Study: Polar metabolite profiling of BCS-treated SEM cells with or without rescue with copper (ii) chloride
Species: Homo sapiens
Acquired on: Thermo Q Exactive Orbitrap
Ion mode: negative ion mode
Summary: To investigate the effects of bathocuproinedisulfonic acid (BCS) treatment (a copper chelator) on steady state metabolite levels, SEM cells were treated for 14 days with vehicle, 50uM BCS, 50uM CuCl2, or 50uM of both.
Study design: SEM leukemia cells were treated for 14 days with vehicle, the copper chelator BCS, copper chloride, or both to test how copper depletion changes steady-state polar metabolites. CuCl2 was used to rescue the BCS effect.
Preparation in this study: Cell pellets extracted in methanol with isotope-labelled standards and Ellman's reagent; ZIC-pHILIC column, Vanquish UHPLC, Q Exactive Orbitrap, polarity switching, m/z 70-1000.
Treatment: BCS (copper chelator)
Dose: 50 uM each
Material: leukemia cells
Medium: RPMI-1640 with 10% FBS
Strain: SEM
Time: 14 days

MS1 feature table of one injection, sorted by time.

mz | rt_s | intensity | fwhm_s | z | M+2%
345.996 | 515 | 1.2e5 | 6 | - | -
373.099 | 515 | 1.2e5 | 6 | - | -
411.096 | 515 | 7.0e5 | 6 | 1 | -
268.018 | 515 | 3.2e5 | 6 | - | -
309.102 | 515 | 2.7e5 | 9 | - | -
158.127 | 515 | 2.1e5 | 15 | - | -
352.057 | 515 | 1.8e5 | 6 | - | -
222.999 | 515 | 1.7e5 | 6 | - | -
163.061 | 515 | 1.7e5 | 9 | - | -
324.064 | 515 | 1.5e5 | 9 | - | -
349.039 | 515 | 1.3e5 | 6 | - | -
183.103 | 515 | 1.3e5 | 10 | - | -
293.068 | 515 | 1.2e5 | 7 | - | -
482.133 | 515 | 1.2e5 | 4 | - | -
144.111 | 515 | 1.1e5 | 13 | - | -
329.073 | 516 | 3.8e5 | 9 | - | -
269.014 | 517 | 1.2e6 | 35 | - | -
286.003 | 517 | 2.9e5 | 9 | - | -
235.170 | 517 | 2.3e5 | 10 | - | -
557.075 | 517 | 2.1e5 | 14 | - | -
496.128 | 517 | 1.9e5 | 7 | - | -
169.087 | 517 | 1.8e5 | 16 | - | -
443.048 | 517 | 1.4e5 | 7 | - | -
405.096 | 517 | 1.3e5 | 6 | - | -
423.058 | 517 | 1.0e5 | 4 | - | -
369.085 | 518 | 1.6e6 | 10 | 1 | -
368.089 | 518 | 3.3e5 | 9 | - | -
193.035 | 518 | 4.6e5 | 15 | - | -
338.904 | 518 | 4.1e5 | 5 | - | -
391.089 | 518 | 3.6e5 | 14 | - | -
474.146 | 518 | 2.3e5 | 8 | - | -
239.060 | 518 | 1.9e5 | 30 | - | -
549.085 | 518 | 1.1e5 | 13 | - | -
395.083 | 518 | 1.1e5 | 12 | - | -
369.045 | 520 | 8.8e5 | 13 | - | -
171.103 | 520 | 5.0e5 | 487 | - | -
376.128 | 520 | 4.4e5 | 13 | - | -
519.104 | 520 | 3.8e5 | 11 | 1 | -
185.112 | 520 | 3.5e5 | 611 | - | -
361.099 | 520 | 2.5e5 | 7 | - | -
223.029 | 520 | 2.4e5 | 7 | - | -
236.105 | 520 | 1.5e5 | 4 | - | -
337.915 | 520 | 1.3e5 | 8 | - | -
291.084 | 520 | 1.2e5 | 9 | - | -
118.051 | 521 | 1.1e6 | 13 | - | -
123.061 | 521 | 8.0e5 | 10 | - | -
164.016 | 521 | 5.3e5 | 9 | - | -
166.074 | 521 | 5.2e5 | 7 | - | -
396.024 | 521 | 4.0e5 | 10 | 1 | -
84.770 | 521 | 3.8e5 | 15 | - | -
96.977 | 521 | 3.5e5 | 24 | - | -
143.071 | 521 | 2.5e5 | 614 | - | -
280.029 | 521 | 2.5e5 | 13 | 1 | -
535.085 | 521 | 2.0e5 | 11 | - | -
234.062 | 521 | 1.9e5 | 4 | - | -
445.121 | 521 | 1.6e5 | 10 | - | -
229.986 | 521 | 1.5e5 | 10 | - | -
311.911 | 521 | 1.3e5 | 7 | - | -
355.034 | 522 | 1.6e6 | 7 | 1 | -
451.022 | 522 | 1.1e6 | 9 | 1 | 8
309.916 | 522 | 8.7e5 | 10 | - | -
527.104 | 522 | 3.1e5 | 10 | - | -
513.109 | 522 | 1.9e5 | 7 | - | -
354.074 | 523 | 7.5e5 | 12 | - | -
541.100 | 523 | 6.2e5 | 13 | 1 | -
397.110 | 523 | 5.4e5 | 9 | - | -
168.048 | 523 | 5.2e5 | 10 | - | -
258.985 | 523 | 3.0e5 | 25 | - | -
122.025 | 523 | 2.3e5 | 140 | - | -
393.981 | 523 | 2.0e5 | 4 | - | -
403.111 | 523 | 1.7e5 | 6 | - | -
277.944 | 523 | 1.5e5 | 6 | - | -
248.034 | 523 | 1.4e5 | 12 | - | -
233.047 | 523 | 1.3e5 | 4 | - | -
361.056 | 524 | 2.2e5 | 14 | - | -
339.238 | 524 | 4.9e5 | 7 | - | -
305.052 | 524 | 2.5e5 | 4 | - | -
338.122 | 525 | 1.7e5 | 7 | - | -
262.057 | 525 | 1.6e5 | 21 | - | -
187.022 | 525 | 1.6e6 | 18 | - | -
164.985 | 525 | 1.4e6 | 10 | - | -
164.981 | 525 | 8.9e5 | 6 | - | -
367.069 | 525 | 2.3e5 | 18 | - | -
277.145 | 525 | 2.1e5 | 164 | - | -
238.065 | 525 | 1.6e5 | 7 | - | -
303.072 | 525 | 1.4e5 | 12 | - | -
310.919 | 525 | 1.3e5 | 4 | - | -
443.048 | 525 | 1.1e5 | 16 | - | -
325.997 | 525 | 1.0e5 | 6 | - | -
252.034 | 525 | 1.0e5 | 12 | - | -
352.014 | 525 | 1.0e5 | 6 | - | -
546.957 | 527 | 7.2e5 | 13 | 1 | 17
593.942 | 527 | 3.0e5 | 14 | - | -
610.177 | 527 | 1.9e5 | 7 | - | -
191.037 | 527 | 5.0e5 | 21 | - | -
280.983 | 527 | 2.3e5 | 10 | - | -
108.996 | 527 | 2.2e5 | 88 | - | -
241.217 | 527 | 2.0e5 | 4 | - | -
257.099 | 527 | 1.6e5 | 9 | - | -
227.020 | 527 | 1.5e5 | 24 | - | -
